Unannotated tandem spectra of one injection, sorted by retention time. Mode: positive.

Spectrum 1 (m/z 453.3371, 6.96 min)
95.0860:41 107.0861:41 109.1016:29 119.0860:32 121.1015:31 135.1171:33 175.1486:29 187.1481:29 201.1637:26 453.3362:100

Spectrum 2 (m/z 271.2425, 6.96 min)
81.0705:37 95.0860:52 105.0703:34 109.1017:44 121.1015:34 149.1327:32 161.1325:41 175.1483:43 215.1796:35 271.2422:100

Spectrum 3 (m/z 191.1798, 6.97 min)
69.0706:24 83.0861:14 93.0704:19 95.0861:66 107.0860:35 109.1016:37 121.1015:67 135.1171:65 149.1328:18 191.1797:100

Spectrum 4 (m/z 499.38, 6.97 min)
63.9285:8 81.0708:6 95.0862:9 107.0862:6 109.1019:7 121.1019:6 189.1644:5 481.3680:33 482.3695:6 499.3786:100

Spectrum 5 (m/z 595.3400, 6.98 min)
262.0869:24 280.0981:24 294.0773:42 449.2366:46 450.2437:21 451.2527:29 465.2687:53 467.2843:100 468.2886:16 531.3010:19

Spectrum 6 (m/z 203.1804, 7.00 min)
95.0864:44 105.0707:25 107.0863:25 109.1020:32 119.0862:46 121.1019:17 133.1018:63 147.1175:63 161.1332:30 203.1804:100

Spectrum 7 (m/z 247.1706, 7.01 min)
95.0864:18 107.0864:23 119.0864:37 131.0863:15 133.1019:55 145.1020:27 159.1177:37 173.1333:20 177.0919:44 201.1648:100

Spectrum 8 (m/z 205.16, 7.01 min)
95.0864:13 107.0864:31 119.0863:12 121.1019:23 135.1175:12 149.0969:14 149.1331:12 163.1125:100 163.1489:12 205.1598:20

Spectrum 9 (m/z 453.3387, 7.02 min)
95.0863:53 107.0862:59 109.1019:43 119.0862:52 121.1019:61 133.1017:49 187.1489:53 201.1646:100 311.2382:45 407.3322:40

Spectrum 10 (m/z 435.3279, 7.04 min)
95.0862:78 107.0861:73 109.1017:57 121.1017:98 133.1016:78 163.1487:56 175.1487:100 177.1641:65 201.1645:61 435.3272:64

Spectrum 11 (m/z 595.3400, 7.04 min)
64.0202:24 262.0859:32 280.0970:24 294.0766:45 449.2353:74 450.2386:21 451.2513:24 465.2681:34 467.2832:100 468.2867:19

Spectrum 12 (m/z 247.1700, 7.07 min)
63.9852:15 95.0863:24 107.0862:23 119.0862:32 133.1018:45 145.1018:28 159.1175:32 173.1332:15 177.0918:38 201.1646:100

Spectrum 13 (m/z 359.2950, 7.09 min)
55.0550:9 67.0549:5 69.0705:13 83.0861:8 97.1016:6 137.0598:100 151.0755:5 163.0754:15 177.0911:24 191.1065:6

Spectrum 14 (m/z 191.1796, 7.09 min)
69.0705:29 83.0860:15 93.0703:22 95.0860:73 107.0859:46 109.1015:44 121.1014:79 135.1169:70 149.1327:19 191.1795:100

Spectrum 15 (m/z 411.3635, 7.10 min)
81.0704:42 95.0859:100 107.0858:70 109.1014:50 121.1013:58 135.1169:42 149.1324:51 163.1480:82 175.1480:34 189.1637:47

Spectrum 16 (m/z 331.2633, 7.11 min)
55.0549:8 67.0549:5 69.0704:11 81.0703:7 83.0860:6 95.0859:6 137.0597:100 163.0752:16 177.0909:27 191.1067:7

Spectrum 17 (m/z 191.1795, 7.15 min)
69.0705:30 83.0860:19 93.0703:29 95.0859:79 107.0858:46 109.1014:45 121.1013:90 135.1168:82 149.1324:22 191.1794:100

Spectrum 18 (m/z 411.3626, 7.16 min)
81.0704:54 95.0859:100 107.0858:62 109.1014:72 121.1012:60 135.1168:57 149.1324:54 163.1481:53 189.1637:50 229.1948:46

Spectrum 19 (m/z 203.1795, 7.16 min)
81.0704:24 95.0859:57 105.0701:37 107.0857:29 109.1014:43 119.0857:39 133.1012:58 147.1167:69 161.1324:29 203.1794:100

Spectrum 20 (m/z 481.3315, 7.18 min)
89.0601:38 95.0858:32 119.0857:31 133.1012:31 159.1167:35 173.1324:40 189.1638:42 213.1275:35 403.2994:55 421.3099:100

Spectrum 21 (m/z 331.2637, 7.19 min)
81.0705:51 95.0860:52 109.1015:53 121.1014:46 137.0598:93 147.1170:59 149.1326:44 163.1482:43 175.1482:52 271.2420:100

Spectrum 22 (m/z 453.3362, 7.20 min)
95.0862:100 107.0859:78 109.1016:83 119.0859:62 121.1016:86 175.1483:61 189.1638:79 201.1636:74 383.3311:62 453.3407:88

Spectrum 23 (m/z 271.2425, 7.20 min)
81.0705:38 95.0860:44 109.1016:55 121.1015:33 149.1326:50 161.1327:38 163.1483:36 175.1484:38 215.1796:35 271.2422:100

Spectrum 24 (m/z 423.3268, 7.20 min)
81.0705:35 95.0860:57 107.0859:35 109.1015:44 121.1015:39 133.1014:30 135.1170:30 203.1433:100 205.1590:72 423.3253:52

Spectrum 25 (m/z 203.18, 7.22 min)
95.0860:51 105.0703:33 107.0860:29 109.1016:43 119.0859:48 121.1015:21 133.1014:55 147.1170:69 161.1327:43 203.1797:100

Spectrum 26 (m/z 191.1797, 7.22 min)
69.0706:29 83.0861:16 93.0704:27 95.0860:71 107.0859:49 109.1015:46 121.1015:82 135.1170:71 149.1326:21 191.1796:100

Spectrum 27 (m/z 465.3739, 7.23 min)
81.0705:50 95.0860:100 107.0859:55 109.1015:65 119.0858:56 121.1014:59 133.1014:62 135.1170:46 189.1636:49 405.3134:58

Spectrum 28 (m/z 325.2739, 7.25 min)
67.0549:61 69.0705:81 81.0704:100 83.0861:73 93.0703:40 95.0860:99 97.1016:58 109.1015:45 121.1014:63 135.1169:49

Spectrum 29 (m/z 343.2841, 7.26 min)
64.0243:59 67.0549:31 81.0706:48 95.0861:90 107.0860:87 109.1017:64 121.1015:100 135.1174:30 175.1487:35 187.1488:39

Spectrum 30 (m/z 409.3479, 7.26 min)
81.0705:32 95.0861:100 99.0810:82 107.0860:36 109.1016:51 121.1016:44 135.1171:40 145.1014:28 147.1170:35 187.1485:31

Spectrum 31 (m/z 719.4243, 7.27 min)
94.0268:1 163.0480:1 301.1773:1 344.2210:1 370.1986:8 377.2320:1 441.2361:19 442.2358:2 719.4241:100

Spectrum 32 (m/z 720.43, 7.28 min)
94.0265:2 163.0474:1 198.7751:1 301.1777:1 370.1977:14 371.2009:2 441.2345:31 441.2905:1 442.2369:9 720.4249:100

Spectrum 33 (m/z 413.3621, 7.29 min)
55.0548:48 57.0341:32 57.0705:87 69.0704:100 71.0860:59 81.0702:46 83.0858:86 85.1015:34 95.0857:52 97.1014:64

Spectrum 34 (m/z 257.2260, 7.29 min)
95.0857:39 97.1013:54 105.0700:59 111.1169:41 133.1010:38 161.1321:71 163.1477:44 175.1478:86 187.1477:85 257.2257:100

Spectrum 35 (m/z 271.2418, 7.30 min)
69.0704:37 81.0703:46 95.0858:54 105.0700:94 109.1013:36 119.0855:48 125.1324:47 135.1166:34 215.1790:48 271.2415:100

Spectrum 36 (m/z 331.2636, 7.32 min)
55.0550:8 69.0705:12 81.0704:12 83.0860:7 95.0858:11 109.1016:8 137.0597:100 163.0753:19 177.0910:29 191.1067:7

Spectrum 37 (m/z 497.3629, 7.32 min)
64.0772:21 95.0861:64 107.0860:18 109.1017:28 119.0860:25 133.1017:18 135.1171:17 147.1170:24 203.1797:58 497.3620:100

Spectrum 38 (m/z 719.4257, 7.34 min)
64.0319:6 94.0271:2 95.0860:1 137.0602:3 167.0710:2 370.1999:8 377.2311:1 441.2374:18 442.2393:1 719.4250:100

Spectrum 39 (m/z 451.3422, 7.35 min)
57.0707:5 69.0706:5 81.0708:5 89.0604:4 95.0863:5 107.0863:6 119.0861:4 133.1017:5 135.1176:5 451.3469:100

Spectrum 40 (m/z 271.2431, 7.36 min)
81.0708:55 95.0863:59 105.0707:54 109.1019:51 121.1019:40 135.1174:41 161.1330:54 175.1488:52 189.1649:39 271.2430:100

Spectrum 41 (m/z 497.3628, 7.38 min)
89.0610:26 95.0869:7 109.1026:5 121.1025:5 123.0455:5 133.0873:5 147.1187:5 289.1812:5 451.3257:4 497.3663:100

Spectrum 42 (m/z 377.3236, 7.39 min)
57.0710:17 69.0710:100 81.0710:17 83.0867:25 157.1023:15 159.1181:9 183.1183:7 251.1815:8 252.1888:10 377.3231:9

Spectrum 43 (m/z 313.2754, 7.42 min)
57.0344:31 57.0708:100 67.0551:14 69.0707:17 71.0863:70 81.0706:23 83.0863:20 85.1019:42 95.0862:42 109.1018:19

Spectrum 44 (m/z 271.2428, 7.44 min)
69.0706:37 81.0706:59 95.0862:62 105.0704:95 109.1018:42 119.0860:46 135.1172:41 137.1328:58 215.1799:36 271.2424:100

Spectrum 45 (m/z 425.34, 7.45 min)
95.0861:84 107.0859:50 109.1016:73 121.1015:55 123.1171:41 133.1013:61 135.1170:61 147.1170:51 203.1797:49 205.1591:100

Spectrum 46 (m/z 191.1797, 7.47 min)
69.0705:22 83.0861:12 93.0703:17 95.0860:63 107.0859:36 109.1015:34 121.1014:68 135.1169:60 149.1324:15 191.1796:100

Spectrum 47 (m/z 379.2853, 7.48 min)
55.0550:19 67.0550:77 69.0706:30 81.0705:100 83.0862:18 93.0704:23 95.0861:95 107.0860:17 109.1017:44 123.1172:19

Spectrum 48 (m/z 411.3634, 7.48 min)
81.0705:43 95.0861:100 107.0860:43 109.1017:65 121.1016:47 135.1171:54 149.1328:35 175.1484:40 189.1644:39 203.1799:32

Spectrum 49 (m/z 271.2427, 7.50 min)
81.0705:33 95.0861:38 107.0860:23 109.1017:49 149.1328:54 161.1327:39 163.1484:29 175.1485:34 215.1798:23 271.2425:100

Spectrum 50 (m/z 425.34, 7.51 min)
81.0705:39 95.0860:70 107.0860:46 109.1016:53 121.1015:45 133.1013:31 135.1170:42 149.1328:29 161.1325:29 205.1590:100

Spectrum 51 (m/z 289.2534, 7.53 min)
69.0707:42 81.0706:51 95.0862:75 109.0654:45 109.1018:60 121.1016:38 123.1173:60 135.1172:42 137.0965:100 149.1328:37

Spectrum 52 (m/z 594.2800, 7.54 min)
447.2178:6 459.2198:4 460.2267:14 461.2333:18 462.2369:6 505.2217:9 533.2571:100 534.2601:61 535.2637:6 594.2815:53

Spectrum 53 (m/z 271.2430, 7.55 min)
81.0707:31 95.0863:38 109.1019:41 123.1174:32 147.1173:24 149.1330:33 161.1331:38 163.1487:24 175.1488:29 271.2430:100

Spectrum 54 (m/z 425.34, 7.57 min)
81.0707:48 95.0863:100 107.0863:54 109.1019:86 121.1018:66 133.1017:46 135.1174:70 149.1331:58 191.1803:50 205.1596:47

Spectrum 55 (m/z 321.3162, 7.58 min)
55.0551:41 57.0707:42 67.0550:39 69.0707:100 81.0706:62 83.0862:81 95.0862:77 97.1018:69 109.1017:43 121.1016:32

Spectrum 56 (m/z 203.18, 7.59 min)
81.0705:25 95.0861:49 107.0860:33 109.1016:33 119.0859:26 121.1016:32 133.1015:33 147.1171:62 161.1327:20 203.1798:100

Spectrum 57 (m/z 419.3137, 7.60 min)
69.0706:11 81.0706:11 93.0703:10 95.0861:19 109.1016:16 119.0860:12 133.1013:11 187.1484:10 199.1495:10 419.3157:100

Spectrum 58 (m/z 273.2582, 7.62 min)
81.0703:67 95.0858:100 107.0856:54 109.1013:77 121.1011:42 123.1168:37 135.1167:37 149.1322:69 163.1479:63 273.2569:37

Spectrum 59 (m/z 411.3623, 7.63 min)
69.0704:43 81.0703:68 95.0858:100 107.0857:50 109.1013:68 121.1012:51 133.1010:47 135.1167:48 147.1166:38 189.1635:94

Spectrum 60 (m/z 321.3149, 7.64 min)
55.0551:43 57.0707:50 67.0550:38 69.0706:100 81.0706:75 83.0862:89 95.0862:83 97.1018:77 109.1017:53 121.1017:35

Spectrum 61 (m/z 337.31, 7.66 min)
55.0551:33 57.0707:29 67.0550:39 69.0706:67 81.0705:83 83.0862:60 95.0861:100 97.1018:44 109.1017:61 123.1172:23

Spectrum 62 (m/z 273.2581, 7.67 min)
81.0704:76 95.0860:100 107.0859:54 109.1015:81 121.1014:44 123.1171:41 135.1169:39 149.1325:69 163.1481:59 273.2577:35

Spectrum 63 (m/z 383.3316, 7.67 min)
81.0705:40 95.0860:100 107.0859:49 109.1015:85 121.1015:61 123.1170:39 135.1170:59 149.1326:65 163.1483:32 191.1796:34

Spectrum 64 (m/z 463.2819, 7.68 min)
81.0704:4 95.0857:4 107.0859:2 109.1013:3 119.0853:3 121.1012:2 131.0468:9 355.2240:88 356.2278:11 463.2800:100

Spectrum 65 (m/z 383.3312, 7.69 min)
81.0704:41 95.0859:100 107.0858:52 109.1014:94 121.1013:72 123.1170:49 135.1168:56 147.1168:31 149.1325:67 161.1325:33

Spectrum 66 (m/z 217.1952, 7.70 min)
81.0704:34 93.0703:24 95.0860:52 107.0859:40 109.1015:48 121.1014:55 135.1170:39 147.1169:37 161.1325:51 217.1952:100

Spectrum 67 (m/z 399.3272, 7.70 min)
95.0860:77 107.0859:49 109.1016:55 121.1014:62 133.1013:49 147.1170:56 165.1275:39 177.1639:74 203.1796:100 221.1902:61

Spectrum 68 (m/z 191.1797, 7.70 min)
69.0705:31 81.0704:35 93.0704:35 95.0860:89 107.0859:56 109.1015:60 121.1014:87 135.1170:98 149.1327:29 191.1796:100

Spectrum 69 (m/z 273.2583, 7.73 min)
81.0704:76 95.0859:100 107.0858:53 109.1014:86 121.1013:47 123.1169:49 135.1168:43 149.1324:77 163.1480:59 273.2575:39

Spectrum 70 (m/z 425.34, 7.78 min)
81.0705:56 95.0861:100 107.0860:54 109.1016:81 121.1015:81 123.1171:47 133.1015:52 135.1171:59 149.1327:51 175.1483:41

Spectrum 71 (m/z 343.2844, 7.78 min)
57.0706:72 69.0705:79 81.0704:76 83.0860:100 95.0859:68 97.1015:74 121.1013:69 135.1169:80 219.2106:80 237.2212:62

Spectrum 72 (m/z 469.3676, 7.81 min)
81.0707:3 95.0863:6 109.1018:5 121.1017:3 149.1331:3 163.1487:4 191.1800:7 451.3562:24 452.3604:5 469.3670:100

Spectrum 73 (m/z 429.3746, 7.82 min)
69.0708:10 81.0708:9 95.0864:16 107.0864:13 109.1021:15 121.1020:12 135.1176:9 149.1333:30 163.1490:100 191.1804:9

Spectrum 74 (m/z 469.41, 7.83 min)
64.0145:3 64.0182:8 95.0862:5 109.1018:4 135.1174:3 161.1325:3 163.1488:3 191.1800:9 451.3558:100 452.3594:18

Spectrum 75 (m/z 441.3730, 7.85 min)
69.0706:39 81.0705:70 95.0860:100 107.0859:40 109.1016:68 121.1015:46 123.1170:38 135.1170:40 137.1327:61 149.1326:35

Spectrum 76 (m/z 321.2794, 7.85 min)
53.0030:2 57.0707:100 69.0704:2 71.0862:67 85.1018:39 111.0444:35 124.0526:2 125.0602:6 153.0547:20 321.2794:18

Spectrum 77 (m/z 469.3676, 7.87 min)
57.0708:1 69.0708:2 81.0706:3 95.0863:3 107.0863:2 109.1020:2 121.1018:1 451.3559:29 452.3605:6 469.3671:100

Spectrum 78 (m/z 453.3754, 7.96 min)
69.0708:14 81.0708:73 95.0863:100 107.0862:14 109.1019:37 121.1019:14 123.1175:31 133.1018:12 135.1174:13 137.1331:94

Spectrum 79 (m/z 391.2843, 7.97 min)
57.0708:22 71.0864:20 81.0707:28 95.0864:37 107.0862:20 109.1019:20 121.1017:25 133.1020:21 145.1016:24 149.0238:100

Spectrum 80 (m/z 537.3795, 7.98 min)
57.0708:12 71.0863:10 81.0707:14 95.0867:24 107.0858:8 109.1019:10 147.1174:10 159.1174:10 310.7744:8 537.3841:100

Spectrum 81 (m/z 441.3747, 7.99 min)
69.0707:64 81.0706:65 83.0863:42 95.0862:100 107.0862:51 109.1018:95 121.1017:61 123.1173:52 135.1173:57 147.1174:40

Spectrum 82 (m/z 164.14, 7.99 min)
72.9379:16 90.9484:5 99.9487:2 107.0862:2 113.9643:62 115.9435:2 131.9747:13 133.9542:1 135.1045:1 164.1439:100

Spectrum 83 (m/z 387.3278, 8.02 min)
55.0552:6 69.0708:11 81.0707:4 83.0864:7 95.0864:3 97.1020:5 137.0603:100 151.0760:5 163.0760:30 177.0917:21

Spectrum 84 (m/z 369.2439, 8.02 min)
81.0711:4 95.0870:5 135.1170:4 179.0693:6 179.1058:6 235.1328:6 263.1633:15 263.2005:5 369.2430:100

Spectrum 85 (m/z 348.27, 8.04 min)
55.0556:7 69.0713:9 81.0713:7 123.0457:8 125.0613:26 137.0613:14 152.0723:46 153.0564:100 154.0641:37 163.0772:7

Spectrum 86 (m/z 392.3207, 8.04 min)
69.0713:21 81.0713:10 83.0870:13 95.0871:10 125.0614:16 137.0614:15 142.1608:11 153.0564:100 154.0600:12 278.2145:17

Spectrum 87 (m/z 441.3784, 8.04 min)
69.0713:49 81.0714:65 95.0871:100 107.0870:55 109.1027:87 119.0872:35 121.1027:53 123.1183:59 135.1185:51 191.1820:34

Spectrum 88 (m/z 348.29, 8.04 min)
55.0556:7 69.0713:9 81.0713:7 123.0456:7 125.0613:24 137.0613:14 152.0724:44 153.0564:100 154.0642:37 163.0772:7

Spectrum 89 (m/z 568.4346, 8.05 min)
81.0713:42 88.0231:47 93.0714:54 105.0715:54 107.0871:53 119.0870:95 133.1026:61 145.1029:100 157.1030:55 159.1185:47

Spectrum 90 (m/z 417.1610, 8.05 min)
64.0481:7 81.0712:3 85.0772:1 95.0870:1 98.0978:22 151.0766:2 182.1559:9 236.0126:4 336.1713:2 417.1610:100

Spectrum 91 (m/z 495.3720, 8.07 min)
89.0609:11 95.0867:4 96.9303:3 109.1029:3 230.8169:4 343.9046:3 495.3698:100

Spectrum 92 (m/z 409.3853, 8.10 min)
81.0707:56 95.0863:100 107.0863:31 109.1019:77 121.1019:40 123.1175:39 135.1174:29 137.1331:62 149.1332:25 229.1961:28

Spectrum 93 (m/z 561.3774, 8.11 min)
57.0706:1 64.0744:8 71.0861:1 81.0706:3 95.0860:3 249.1098:55 250.1125:3 305.1364:15 313.2733:4 561.3775:100

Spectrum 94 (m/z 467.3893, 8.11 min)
81.0705:76 95.0860:100 107.0859:24 109.1016:41 121.1014:22 123.1171:37 133.1013:20 135.1171:20 137.1326:85 149.1326:18

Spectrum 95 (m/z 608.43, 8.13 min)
117.0342:3 145.0290:37 146.0323:5 149.0601:1 177.0554:100 178.0588:18

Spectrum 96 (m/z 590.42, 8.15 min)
57.0708:2 69.0707:2 81.0706:2 83.0862:2 95.0862:2 117.0340:2 145.0288:29 146.0322:3 177.0551:100 178.0585:14

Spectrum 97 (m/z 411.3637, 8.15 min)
81.0706:42 95.0862:100 107.0861:41 109.1018:78 121.1017:52 123.1173:37 133.1016:33 135.1173:41 149.1328:32 191.1798:31

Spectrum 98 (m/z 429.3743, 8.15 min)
81.0706:40 95.0862:100 107.0861:34 109.1018:58 121.1017:48 133.1016:34 135.1172:39 147.1172:33 191.1799:74 203.1799:35

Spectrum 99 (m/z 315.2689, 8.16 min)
81.0705:21 93.0705:17 95.0861:100 107.0860:23 109.1016:56 121.1015:80 123.1172:23 133.1015:15 135.1171:14 175.1482:14

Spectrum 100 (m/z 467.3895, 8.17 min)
69.0706:17 81.0705:79 95.0861:100 107.0861:25 109.1016:49 121.1016:25 123.1172:39 133.1014:22 135.1171:22 137.1328:88

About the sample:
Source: Euphorbiaceae
MS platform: Q-Exactive Plus
Preparation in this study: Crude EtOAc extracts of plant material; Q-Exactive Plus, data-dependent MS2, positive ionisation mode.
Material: plant crude extract
Setting: New Caledonia
Extract: ethyl acetate
Method: Q-Exactive Plus, ddMS2, positive mode
Data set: New Caledonian Euphorbiaceae part1
